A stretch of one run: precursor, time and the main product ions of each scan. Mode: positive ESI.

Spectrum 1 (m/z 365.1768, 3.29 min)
	177.034 (679)
	195.100 (773)
	207.104 (661)
	209.116 (717)
	231.102 (661)
	237.106 (661)
	243.101 (1000)
	309.169 (944)
	349.249 (679)
	363.177 (887)

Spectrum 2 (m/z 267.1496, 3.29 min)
	116.014 (355)
	144.011 (322)
	162.020 (487)
	184.157 (537)
	215.144 (364)
	227.031 (421)
	231.140 (339)
	245.046 (463)
	258.164 (479)
	265.140 (1000)

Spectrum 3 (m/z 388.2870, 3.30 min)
	111.079 (86)
	128.108 (142)
	149.130 (51)
	211.143 (211)
	213.149 (97)
	213.184 (111)
	239.139 (1000)
	240.143 (88)
	243.130 (53)
	257.151 (142)

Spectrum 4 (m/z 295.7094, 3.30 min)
	116.017 (146)
	144.010 (69)
	153.126 (74)
	162.020 (278)
	207.158 (1000)
	244.163 (397)
	259.155 (75)
	277.180 (84)
	279.166 (113)
	287.163 (108)

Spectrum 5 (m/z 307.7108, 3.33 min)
	99.041 (747)
	135.116 (519)
	144.010 (620)
	162.111 (886)
	179.050 (835)
	210.147 (532)
	219.160 (1000)
	245.133 (595)
	251.126 (886)
	275.201 (759)

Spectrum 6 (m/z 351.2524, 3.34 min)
	119.090 (545)
	123.087 (439)
	148.059 (439)
	241.146 (439)
	255.138 (530)
	258.145 (455)
	333.201 (1000)
	335.145 (530)
	349.159 (773)
	349.199 (560)

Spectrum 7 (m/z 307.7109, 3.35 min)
	97.065 (188)
	107.085 (217)
	162.023 (204)
	179.046 (233)
	219.159 (1000)
	256.165 (613)
	293.212 (284)
	299.164 (388)
	299.675 (204)
	300.177 (254)

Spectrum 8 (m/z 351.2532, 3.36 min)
	95.048 (305)
	105.071 (398)
	173.112 (370)
	193.121 (824)
	202.114 (296)
	235.091 (1000)
	277.111 (305)
	293.131 (518)
	337.215 (333)
	349.167 (435)

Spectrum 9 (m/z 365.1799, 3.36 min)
	105.034 (439)
	145.061 (637)
	178.017 (606)
	184.075 (955)
	223.132 (546)
	243.103 (470)
	251.125 (1000)
	291.194 (606)
	363.172 (697)
	363.210 (455)

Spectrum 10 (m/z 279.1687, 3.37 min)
	128.059 (135)
	133.064 (137)
	135.079 (133)
	199.075 (242)
	211.076 (1000)
	212.080 (231)
	225.090 (620)
	232.171 (307)
	237.090 (557)
	238.096 (137)

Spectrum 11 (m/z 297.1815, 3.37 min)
	105.032 (159)
	107.048 (248)
	143.084 (111)
	147.075 (107)
	211.074 (1000)
	225.090 (280)
	237.090 (211)
	241.085 (239)
	279.137 (923)
	280.141 (202)

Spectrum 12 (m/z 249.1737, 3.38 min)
	105.036 (857)
	109.028 (738)
	113.027 (619)
	117.090 (1000)
	189.130 (762)
	196.097 (667)
	199.093 (643)
	201.047 (786)
	212.050 (619)
	214.078 (762)

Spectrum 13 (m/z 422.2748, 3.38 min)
	111.082 (161)
	120.083 (177)
	128.105 (231)
	171.077 (259)
	211.144 (169)
	239.139 (1000)
	240.137 (177)
	258.151 (141)
	265.972 (125)
	277.117 (169)

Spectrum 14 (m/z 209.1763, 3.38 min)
	95.085 (118)
	105.032 (216)
	105.068 (83)
	133.099 (81)
	135.076 (69)
	149.059 (1000)
	149.098 (103)
	150.065 (71)
	196.102 (66)
	207.098 (69)

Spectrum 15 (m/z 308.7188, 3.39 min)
	116.018 (445)
	147.117 (385)
	157.118 (402)
	213.123 (419)
	220.163 (547)
	252.137 (1000)
	275.197 (761)
	293.212 (487)
	307.152 (581)
	307.184 (521)

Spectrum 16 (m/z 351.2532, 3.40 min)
	191.102 (369)
	235.096 (1000)
	289.134 (388)
	307.141 (650)
	325.149 (398)
	332.148 (369)
	333.164 (466)
	333.200 (340)
	349.166 (330)
	349.197 (447)

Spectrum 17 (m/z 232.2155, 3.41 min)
	106.087 (447)
	117.102 (243)
	127.116 (252)
	171.140 (1000)
	184.155 (379)
	191.147 (252)
	195.098 (456)
	211.110 (233)
	215.070 (777)
	217.106 (534)

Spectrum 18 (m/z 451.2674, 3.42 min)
	111.043 (126)
	155.070 (117)
	173.081 (205)
	217.107 (1000)
	261.133 (98)
	323.168 (103)
	345.156 (116)
	389.181 (121)
	433.206 (682)
	434.209 (104)

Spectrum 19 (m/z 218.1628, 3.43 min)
	101.060 (110)
	105.031 (63)
	111.044 (292)
	129.053 (359)
	159.058 (45)
	173.079 (60)
	183.099 (114)
	185.014 (49)
	201.113 (1000)
	202.117 (143)

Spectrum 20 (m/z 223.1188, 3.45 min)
	91.054 (710)
	97.071 (742)
	109.065 (774)
	129.074 (710)
	143.111 (742)
	177.132 (871)
	191.076 (742)
	193.071 (774)
	207.138 (1000)
	216.102 (742)

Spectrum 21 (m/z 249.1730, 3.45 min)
	101.096 (511)
	103.052 (622)
	123.107 (600)
	147.084 (556)
	184.162 (1000)
	208.079 (556)
	219.076 (600)
	228.083 (645)
	234.103 (533)
	247.076 (622)

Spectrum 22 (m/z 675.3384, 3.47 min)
	137.060 (148)
	151.039 (1000)
	169.047 (87)
	177.089 (75)
	295.079 (62)
	313.093 (699)
	314.095 (130)
	327.161 (123)
	337.105 (115)
	365.133 (224)

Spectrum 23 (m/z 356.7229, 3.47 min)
	91.057 (280)
	104.109 (427)
	105.033 (580)
	163.075 (1000)
	184.073 (662)
	238.128 (261)
	258.115 (325)
	300.131 (452)
	348.680 (274)
	355.171 (331)

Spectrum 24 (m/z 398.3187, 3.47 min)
	103.077 (1000)
	129.092 (531)
	133.089 (265)
	147.101 (959)
	148.105 (272)
	173.115 (687)
	197.083 (252)
	233.079 (320)
	235.167 (374)
	381.248 (673)

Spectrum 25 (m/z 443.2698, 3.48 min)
	97.013 (63)
	102.054 (58)
	137.042 (64)
	177.113 (58)
	179.049 (81)
	233.079 (56)
	329.118 (1000)
	330.121 (225)
	331.131 (362)
	332.133 (64)

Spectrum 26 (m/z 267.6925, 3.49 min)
	116.017 (395)
	144.013 (362)
	162.022 (1000)
	163.026 (375)
	189.078 (250)
	216.149 (770)
	230.136 (243)
	259.151 (487)
	265.139 (362)
	266.139 (434)

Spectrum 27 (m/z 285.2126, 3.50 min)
	111.083 (133)
	111.115 (113)
	129.064 (455)
	130.049 (1000)
	139.111 (286)
	147.078 (763)
	156.140 (142)
	239.177 (131)
	267.168 (107)
	268.154 (204)

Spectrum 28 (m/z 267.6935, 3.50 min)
	144.009 (180)
	144.100 (180)
	162.022 (1000)
	163.025 (159)
	216.151 (354)
	249.149 (222)
	251.167 (126)
	259.152 (471)
	260.149 (138)
	266.152 (141)

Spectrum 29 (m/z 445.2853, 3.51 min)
	141.037 (99)
	233.076 (58)
	249.184 (131)
	250.185 (68)
	267.194 (92)
	329.116 (234)
	331.132 (1000)
	332.134 (229)
	427.227 (88)
	443.223 (281)

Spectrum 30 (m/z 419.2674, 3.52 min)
	162.023 (114)
	179.046 (86)
	205.156 (135)
	223.168 (610)
	224.171 (199)
	241.179 (1000)
	242.186 (162)
	326.179 (93)
	402.199 (95)
	403.210 (84)

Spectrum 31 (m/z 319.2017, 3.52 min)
	116.016 (428)
	121.037 (554)
	139.050 (1000)
	144.010 (337)
	162.023 (856)
	259.149 (717)
	273.143 (422)
	299.196 (337)
	303.158 (337)
	317.207 (609)

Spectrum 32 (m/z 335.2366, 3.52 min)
	116.015 (115)
	144.012 (94)
	162.022 (1000)
	163.024 (104)
	164.018 (80)
	215.144 (64)
	318.173 (327)
	319.176 (72)
	320.176 (35)

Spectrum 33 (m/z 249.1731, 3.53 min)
	105.066 (867)
	111.078 (1000)
	115.054 (767)
	129.033 (767)
	147.045 (934)
	184.156 (833)
	191.112 (867)
	197.117 (900)
	206.051 (800)
	236.115 (934)

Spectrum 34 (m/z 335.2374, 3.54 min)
	116.016 (70)
	144.012 (89)
	162.022 (1000)
	163.025 (61)
	164.018 (52)
	215.145 (52)
	318.173 (218)
	319.176 (37)

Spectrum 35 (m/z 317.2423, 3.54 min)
	105.033 (121)
	129.066 (266)
	130.051 (762)
	147.076 (596)
	149.059 (1000)
	150.063 (196)
	153.127 (245)
	170.154 (179)
	282.169 (248)
	299.197 (465)

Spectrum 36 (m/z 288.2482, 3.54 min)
	127.111 (104)
	130.050 (89)
	130.071 (92)
	189.113 (87)
	213.152 (104)
	221.137 (118)
	229.144 (1000)
	230.144 (177)
	269.154 (97)
	286.181 (87)

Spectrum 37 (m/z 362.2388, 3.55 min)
	105.032 (63)
	122.027 (43)
	163.074 (242)
	205.160 (120)
	206.160 (41)
	223.169 (1000)
	224.172 (175)
	241.180 (690)
	242.183 (59)
	360.272 (33)

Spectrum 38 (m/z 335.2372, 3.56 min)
	116.016 (70)
	144.012 (78)
	162.022 (1000)
	163.023 (77)
	215.145 (67)
	318.173 (194)
	319.175 (47)
	333.247 (83)

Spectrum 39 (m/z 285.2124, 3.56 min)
	107.048 (342)
	129.066 (272)
	130.049 (1000)
	139.111 (260)
	147.076 (753)
	156.137 (223)
	189.126 (108)
	222.146 (92)
	229.140 (105)
	268.154 (226)

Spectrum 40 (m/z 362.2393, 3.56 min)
	105.033 (236)
	122.029 (120)
	163.075 (624)
	163.146 (69)
	164.076 (99)
	205.159 (133)
	223.169 (1000)
	224.173 (184)
	241.179 (804)
	242.186 (105)

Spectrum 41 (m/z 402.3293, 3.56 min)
	121.100 (229)
	144.104 (257)
	163.148 (406)
	167.070 (263)
	225.184 (1000)
	245.136 (280)
	246.148 (206)
	383.150 (291)
	384.156 (252)
	386.194 (200)

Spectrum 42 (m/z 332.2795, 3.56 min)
	105.033 (162)
	144.014 (147)
	145.049 (115)
	149.060 (980)
	153.126 (115)
	162.022 (1000)
	255.158 (147)
	273.168 (197)
	295.152 (92)
	318.171 (335)

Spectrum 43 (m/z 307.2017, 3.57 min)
	107.052 (627)
	131.047 (1000)
	144.010 (404)
	147.115 (564)
	162.021 (713)
	179.052 (447)
	187.114 (542)
	207.133 (383)
	245.106 (404)
	273.184 (627)

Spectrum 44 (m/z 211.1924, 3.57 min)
	105.033 (334)
	105.068 (264)
	106.038 (147)
	109.101 (354)
	123.116 (141)
	133.099 (147)
	135.117 (391)
	137.093 (141)
	149.060 (1000)
	193.155 (294)

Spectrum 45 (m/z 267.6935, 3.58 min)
	116.016 (164)
	144.011 (299)
	162.022 (1000)
	163.022 (68)
	173.060 (61)
	205.085 (136)
	216.150 (417)
	235.096 (66)
	259.151 (228)
	260.154 (56)

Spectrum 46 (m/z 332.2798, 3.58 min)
	105.033 (207)
	149.059 (1000)
	150.060 (164)
	153.085 (102)
	153.124 (85)
	162.023 (207)
	295.154 (176)
	297.165 (85)
	315.085 (90)
	330.113 (116)

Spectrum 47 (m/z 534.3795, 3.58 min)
	130.085 (488)
	143.105 (500)
	144.009 (488)
	156.173 (417)
	162.021 (453)
	205.081 (500)
	214.163 (1000)
	297.202 (393)
	337.103 (465)
	531.283 (393)

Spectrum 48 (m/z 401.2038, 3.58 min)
	107.086 (828)
	121.100 (619)
	145.049 (940)
	163.150 (686)
	167.069 (858)
	217.086 (1000)
	225.184 (701)
	247.101 (612)
	331.112 (642)
	386.204 (619)

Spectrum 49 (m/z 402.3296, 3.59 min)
	144.101 (36)
	145.050 (53)
	225.185 (35)
	383.147 (32)
	400.269 (1000)

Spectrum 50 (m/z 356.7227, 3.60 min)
	104.107 (107)
	116.018 (94)
	124.997 (69)
	162.025 (197)
	163.076 (292)
	166.059 (74)
	179.049 (94)
	184.073 (1000)
	268.165 (215)
	347.674 (79)

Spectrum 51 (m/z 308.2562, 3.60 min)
	116.016 (324)
	136.074 (168)
	144.012 (284)
	144.100 (146)
	162.023 (1000)
	179.049 (237)
	221.172 (196)
	246.166 (165)
	279.235 (143)
	286.203 (187)

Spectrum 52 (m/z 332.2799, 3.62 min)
	105.033 (135)
	107.050 (147)
	133.062 (156)
	145.049 (321)
	149.060 (1000)
	150.064 (132)
	155.109 (124)
	190.096 (126)
	255.161 (221)
	273.170 (218)

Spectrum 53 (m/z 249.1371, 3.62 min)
	118.919 (852)
	130.063 (814)
	172.806 (852)
	181.062 (852)
	199.025 (926)
	205.164 (963)
	211.097 (963)
	234.143 (852)
	237.085 (1000)
	247.204 (926)

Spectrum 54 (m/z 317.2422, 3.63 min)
	129.065 (162)
	130.049 (1000)
	131.054 (98)
	147.077 (471)
	149.059 (278)
	153.128 (224)
	170.153 (117)
	188.164 (267)
	282.170 (432)
	299.196 (300)

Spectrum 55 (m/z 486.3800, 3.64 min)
	103.075 (484)
	129.089 (919)
	147.101 (1000)
	173.112 (468)
	179.053 (597)
	191.128 (1000)
	294.100 (516)
	328.665 (468)
	355.152 (516)
	470.305 (645)

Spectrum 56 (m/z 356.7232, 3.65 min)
	104.107 (433)
	125.000 (101)
	162.022 (272)
	163.075 (160)
	163.114 (103)
	184.074 (1000)
	258.109 (168)
	268.164 (764)
	347.679 (96)
	348.173 (193)

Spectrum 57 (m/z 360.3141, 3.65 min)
	105.033 (418)
	162.021 (155)
	163.074 (1000)
	164.076 (104)
	181.160 (106)
	184.072 (102)
	239.161 (163)
	283.190 (835)
	284.194 (139)
	325.196 (114)

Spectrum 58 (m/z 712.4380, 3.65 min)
	104.107 (397)
	125.001 (378)
	131.084 (97)
	143.082 (88)
	181.048 (109)
	184.074 (1000)
	271.159 (104)
	343.189 (102)
	425.246 (95)
	598.855 (81)

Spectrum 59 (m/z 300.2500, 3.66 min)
	130.049 (76)
	139.112 (396)
	144.101 (107)
	154.100 (69)
	157.122 (74)
	241.143 (1000)
	242.143 (130)
	243.158 (218)
	245.152 (102)
	257.248 (93)

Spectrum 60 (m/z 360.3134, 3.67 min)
	105.031 (290)
	107.085 (137)
	144.011 (133)
	162.023 (423)
	163.075 (1000)
	167.142 (478)
	179.046 (125)
	184.075 (127)
	270.153 (171)
	346.166 (313)

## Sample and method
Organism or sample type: Homo sapiens
Acquired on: maXis
Preparation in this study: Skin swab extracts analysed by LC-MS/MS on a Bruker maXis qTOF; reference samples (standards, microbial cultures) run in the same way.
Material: skin swab
Study: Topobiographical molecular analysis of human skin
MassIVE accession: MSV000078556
